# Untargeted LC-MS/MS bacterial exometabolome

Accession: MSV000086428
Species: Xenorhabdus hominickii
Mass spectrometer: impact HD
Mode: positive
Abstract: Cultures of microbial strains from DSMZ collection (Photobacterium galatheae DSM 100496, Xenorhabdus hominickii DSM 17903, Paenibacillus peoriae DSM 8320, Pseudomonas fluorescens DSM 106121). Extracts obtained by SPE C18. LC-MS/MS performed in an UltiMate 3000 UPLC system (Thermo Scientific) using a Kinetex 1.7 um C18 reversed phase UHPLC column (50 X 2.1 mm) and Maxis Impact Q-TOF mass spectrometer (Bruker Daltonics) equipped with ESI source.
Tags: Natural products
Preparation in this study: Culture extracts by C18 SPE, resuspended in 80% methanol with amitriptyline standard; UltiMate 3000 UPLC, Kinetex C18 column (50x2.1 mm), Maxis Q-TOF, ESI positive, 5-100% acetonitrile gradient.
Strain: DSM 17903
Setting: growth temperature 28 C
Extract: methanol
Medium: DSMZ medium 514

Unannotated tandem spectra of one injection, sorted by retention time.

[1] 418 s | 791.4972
791.4964	100
735.4321	4
736.4370	2
734.4760	1
788.5327	1
789.5316	1
737.4332	1

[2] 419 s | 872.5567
872.5562	100
791.4940	16
734.4714	8
792.4986	7
735.4775	2
793.4940	2
816.4921	2
817.4877	1
818.5299	1
760.4982	1
736.4797	1
814.5464	1

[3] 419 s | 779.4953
779.4962	100
777.4808	39
723.4296	3
721.4058	2
724.4329	1

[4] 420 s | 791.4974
791.4969	100
735.4324	4
736.4342	2
734.4785	1

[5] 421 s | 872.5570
872.5580	100
791.4963	67
792.4992	30
734.4735	10
793.5024	8
735.4799	4

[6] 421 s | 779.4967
779.4963	100
777.4822	53
723.4276	4
604.5204	3
721.4138	3
519.2567	3
724.4434	2
184.8586	2
224.8537	2
776.5464	2
605.5312	2

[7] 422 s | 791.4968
791.4966	100
735.4315	4
736.4375	2

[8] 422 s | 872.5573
791.4974	100
872.5566	80
792.5009	52
734.4754	17
793.5021	11
735.4807	5

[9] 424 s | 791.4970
791.4966	100
735.4341	4
736.4340	2

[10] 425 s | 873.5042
791.4955	100
792.5000	43
734.4725	12
793.5045	11
735.4778	4

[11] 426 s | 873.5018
791.4982	100
792.5003	43
734.4769	17
793.5048	12
735.4785	9
794.5040	5
760.4894	4

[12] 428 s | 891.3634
891.3634	100
415.1349	4
887.5790	1
416.1366	1
499.2049	1
163.9762	1
712.4851	1
888.5588	1
713.4989	1
186.9650	1
587.5518	1

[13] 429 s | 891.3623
891.3625	100
415.1356	5
887.5670	1
888.5828	1
772.5356	1
416.1272	1
712.4774	1
499.1996	1
773.5481	1
669.4517	1
734.4775	1
367.8085	1

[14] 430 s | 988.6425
988.6417	100
986.6255	28
760.4964	2
329.1380	1
750.5527	1
735.4761	1

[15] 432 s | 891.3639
891.3613	100
772.5393	10
712.4949	5
773.5383	4
163.9765	3
268.9869	2
734.4650	2
753.4593	2
415.1447	2
205.0227	2
446.7109	2
712.0637	2
608.2716	2
889.6259	2

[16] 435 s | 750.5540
750.5522	100
574.5153	38
747.5058	18
685.4468	14
587.5521	12
575.5211	11
560.5368	8
588.5450	6
519.2632	6
184.8608	6
181.9655	5
748.5031	5
175.0014	4
198.9459	3

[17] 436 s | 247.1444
124.0469	100
148.0514	25
184.8608	24
165.0807	11
107.9231	9
82.8962	8
125.0473	8
104.9507	6
107.0147	5

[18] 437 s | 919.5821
919.5843	100
863.5287	2
735.4803	2
734.4813	1
738.4980	1
864.5145	1
760.4924	1
739.5140	1
163.9782	1
685.4465	1
695.4661	1

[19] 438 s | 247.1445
124.0470	100
148.0518	38
184.8611	19
80.8991	12
166.9780	7
107.9266	7
165.0803	7
104.9474	5
125.0499	5
82.8957	4

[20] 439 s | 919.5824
919.5840	100
863.5150	2
734.4760	1
864.5320	1
738.5073	1
186.9662	1

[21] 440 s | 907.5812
907.5817	100
905.5668	15
247.1456	4
685.4400	3
760.4966	3
734.4787	3
184.8559	2
851.5171	2
767.4936	2
735.4783	2
706.3403	2
137.0223	2
761.4761	2
351.1692	2

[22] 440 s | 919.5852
919.5844	100
863.5216	1
864.5298	1

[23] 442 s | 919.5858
919.5859	100
863.5219	2
864.5222	1

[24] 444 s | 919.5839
919.5833	100
863.5203	2
864.5199	1

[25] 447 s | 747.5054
747.5070	100
745.4913	20
194.9747	6
686.4339	5
691.4357	3
685.4419	2
693.4663	2
186.9626	2
692.4465	2
574.5172	2
685.5718	2
687.4448	2
691.5026	2
575.5286	1

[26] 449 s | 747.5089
747.5059	100
745.4914	18
194.9740	15
686.4415	7
184.8584	5
574.5184	5
693.4464	4
685.4415	4
519.2628	4
551.4998	3
745.5799	3
295.1377	3
329.1445	2
575.5185	2

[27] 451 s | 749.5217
749.5214	100
747.5056	47
693.4526	4
686.4449	4
519.2614	3
587.5562	3
685.4365	3
88.0665	3
184.8592	3
691.4392	3
746.5049	3
80.8985	2
194.9773	2
574.5106	2

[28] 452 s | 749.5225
749.5246	100
747.5073	47
685.4343	7
587.5496	5
693.4603	4
686.4469	4
198.9472	3
88.0649	3
423.1808	3
575.5130	3
694.4574	2
746.4901	2
184.8608	2
519.2593	2

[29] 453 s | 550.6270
550.6269	100
104.9498	4
184.8604	3
298.3344	3
185.8574	2
323.1369	2
124.9783	2
132.9508	2
123.0017	1
346.7733	1
183.0368	1
293.1230	1
381.1729	1
137.0242	1

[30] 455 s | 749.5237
749.5199	100
747.5085	29
88.0649	8
685.4392	8
693.4597	6
587.5477	6
181.9646	4
519.2600	3
186.9700	3
520.2662	3
237.0848	3
686.4401	3
184.8621	3
746.4913	3

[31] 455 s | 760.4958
760.4964	100
167.9457	8
478.2314	6
184.8615	6
327.2118	5
757.6566	5
717.4676	5
100.0676	5
435.1880	5
413.1986	5
102.0832	4
441.2282	4
757.5923	4
519.2587	4

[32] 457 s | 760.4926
760.4921	100
100.0669	10
590.5123	9
102.0840	6
327.2128	6
251.1060	6
167.9498	6
132.9489	5
519.2579	5
478.2231	5
507.2527	5
197.0522	4
413.1992	4
299.1743	4

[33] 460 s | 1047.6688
1047.6683	100
184.8584	1
148.9176	1
445.2208	1
383.1653	1
381.1773	1

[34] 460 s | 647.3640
647.3647	100
587.5484	6
645.5390	4
175.0024	3
184.8609	2
499.4103	2
104.9475	2
285.7945	2
588.5490	2
588.4885	2
160.9893	2
195.0692	2
242.8259	2
644.5179	2

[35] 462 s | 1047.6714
1047.6705	100
991.6010	1
992.6047	1
685.4145	1

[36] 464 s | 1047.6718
1047.6704	100
992.6013	2
991.5988	1

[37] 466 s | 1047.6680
1047.6702	100
991.5985	2
383.1924	2
381.1799	1
383.1601	1
459.1627	1

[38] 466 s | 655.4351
655.4374	100
460.2856	82
445.2654	34
461.2930	31
104.9501	16
462.2902	11
343.1994	10
209.0542	10
587.5446	8
123.0015	8
519.2570	8
186.9642	8
653.4271	7
211.0710	7

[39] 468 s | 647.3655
647.3666	100
608.4181	14
609.4238	6
587.5541	5
588.5540	4
176.0363	4
645.5494	3
104.9478	3
645.4099	2
644.5340	2
585.5114	2
196.9660	2
329.1376	2
191.0042	2

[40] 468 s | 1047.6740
1047.6731	100
385.1667	4
123.0030	4
187.0053	3
383.1512	3
991.6143	3
176.0389	2
268.9828	2

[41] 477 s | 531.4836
531.4833	100
104.9487	15
184.8591	11
186.9668	10
529.4283	8
268.9767	6
132.9503	6
193.0572	6
209.0498	5
347.0978	5
123.0788	5
369.1710	4
205.0204	4
329.2289	4

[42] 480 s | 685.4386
685.4381	100
519.2559	2

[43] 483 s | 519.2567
519.2568	100
104.9491	3
175.0021	3
517.3683	3
123.0771	3
277.1293	2
353.1432	2
444.3782	2
307.1451	2
437.1861	2
363.1598	2
81.0194	2
345.1984	1
268.9759	1

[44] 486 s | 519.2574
519.2583	100
104.9480	6
517.3333	4
517.3771	3
209.0487	2
123.0021	2
175.0007	2
437.2061	2
123.0764	2
186.9668	2
181.0509	2
295.1383	2
517.2688	2
107.9255	2

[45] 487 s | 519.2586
519.2584	100
186.9666	3
104.9489	2
444.3786	2
517.3803	2
517.4720	2
446.3914	2
517.3412	2
123.0025	2
205.0184	1
137.0223	1
461.2793	1
357.1413	1
517.2972	1

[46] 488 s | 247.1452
124.0473	100
148.0514	20
80.8981	15
166.9783	11
165.0835	11
104.9496	9
107.0188	8
82.8941	5

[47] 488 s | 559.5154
559.5168	100
104.9493	6
123.0038	5
557.4988	4
519.2620	4
181.0540	4
557.3099	4
184.8570	4
557.4215	3
311.1303	3
337.0934	3
137.0194	3
179.0372	2
223.0744	2

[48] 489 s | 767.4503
685.4401	100
686.4451	44
102.0840	13
687.4460	11
519.2600	7
765.4260	5
104.9494	4
123.0033	4
688.4412	3

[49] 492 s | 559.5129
559.5149	100
557.4865	8
123.0007	5
104.9474	4
520.2518	4
221.0923	3
265.0815	3
223.0672	3
486.4171	3
132.9505	3
425.2250	3
231.0335	3
399.2692	3
556.4894	3

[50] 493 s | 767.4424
685.4376	100
686.4393	53
687.4435	11
102.0839	9

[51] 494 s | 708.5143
551.3246	100
607.3904	84
663.4528	64
495.2607	50
552.3308	45
608.3951	30
664.4602	26
496.2660	26
439.1909	14
665.4604	9
609.4062	5
553.3301	5
163.9758	4
123.0004	4

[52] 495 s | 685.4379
685.4376	100

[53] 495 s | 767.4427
685.4377	100
686.4411	46
687.4448	13
102.0827	9

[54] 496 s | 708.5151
607.3911	100
551.3247	98
663.4546	78
495.2627	74
608.3958	45
664.4576	36
552.3298	26
496.2634	23
439.1939	9
665.4642	7
609.3927	7
163.9754	5
553.3395	5
497.2742	4

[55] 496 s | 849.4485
685.4368	100
686.4396	48
687.4417	10
186.9654	5
104.9486	3

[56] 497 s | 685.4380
685.4380	100

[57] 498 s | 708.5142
551.3251	100
607.3915	82
495.2605	75
663.4576	75
608.3945	50
664.4581	32
552.3284	32
496.2639	20
439.1942	10
665.4629	9
609.3943	9
553.3304	6
163.9731	5
708.5161	5

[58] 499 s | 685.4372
685.4373	100

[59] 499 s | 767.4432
685.4370	100
686.4410	49
687.4434	11
102.0835	5

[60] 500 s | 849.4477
685.4370	100
686.4406	48
687.4421	11
104.9484	3
186.9653	3
